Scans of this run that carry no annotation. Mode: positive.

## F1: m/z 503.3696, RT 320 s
strong (>30%): 503.368
medium (5-30%): 69.070 109.102 119.085
weak (<5%): 67.055 73.904 88.108 95.086 121.100 157.088 157.101 159.116 199.149 431.314 454.901

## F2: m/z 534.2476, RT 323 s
strong (>30%): 411.198 429.209 447.219
medium (5-30%): 393.173 409.182 412.202 430.213 449.199 450.201 493.224
weak (<5%): 140.068 363.178 446.208 448.225 475.213

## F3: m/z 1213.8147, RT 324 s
strong (>30%): 429.232 447.242 448.246 465.253 821.520
medium (5-30%): 52.019 336.961 432.217 466.254 493.731 820.505 875.122
weak (<5%): 80.114

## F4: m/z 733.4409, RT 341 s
strong (>30%): 608.357
medium (5-30%): 220.097 246.076 264.086 283.241 590.350 609.361 733.439
weak (<5%): 54.997 59.049 126.091 271.850 722.090

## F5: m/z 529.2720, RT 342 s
strong (>30%): 411.198 429.208
medium (5-30%): 409.183 412.201 427.193 430.212 447.219 465.230
weak (<5%): 255.210 407.166 424.206 428.199 446.212 448.225 452.224 511.341

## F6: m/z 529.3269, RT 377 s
strong (>30%): 359.202 377.212
medium (5-30%): 107.967 255.094

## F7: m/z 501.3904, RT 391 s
strong (>30%): 501.391
medium (5-30%): 193.119 331.258
weak (<5%): 84.924 175.165 182.792

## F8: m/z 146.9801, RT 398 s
strong (>30%): 123.964
medium (5-30%): 64.928 105.954 124.015 146.980
weak (<5%): 83.013

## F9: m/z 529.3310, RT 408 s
strong (>30%): 529.332
medium (5-30%): 511.320
weak (<5%): 154.196 166.957 198.976

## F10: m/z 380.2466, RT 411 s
strong (>30%): 339.221 357.231
medium (5-30%): 242.940 321.210 340.228 362.234
weak (<5%): 64.888 89.060 90.967

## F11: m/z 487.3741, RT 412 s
strong (>30%): 487.378
medium (5-30%): 64.087 84.005 86.054 89.060 133.086 142.853 217.008 296.120 395.670

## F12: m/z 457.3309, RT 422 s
strong (>30%): 457.327
medium (5-30%): 81.070 93.070 95.086 107.085 109.101 121.101
weak (<5%): 67.054 69.070 135.116 147.116 149.132 151.111 159.116 161.132 175.957 189.129 329.703 439.315

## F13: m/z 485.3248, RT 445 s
strong (>30%): 485.320
medium (5-30%): 87.961 132.088 187.036 257.060 321.276 439.842 459.352

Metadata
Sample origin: Rattus norvegicus
Instrument: maXis
Method: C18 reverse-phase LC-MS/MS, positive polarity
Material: feces
Project: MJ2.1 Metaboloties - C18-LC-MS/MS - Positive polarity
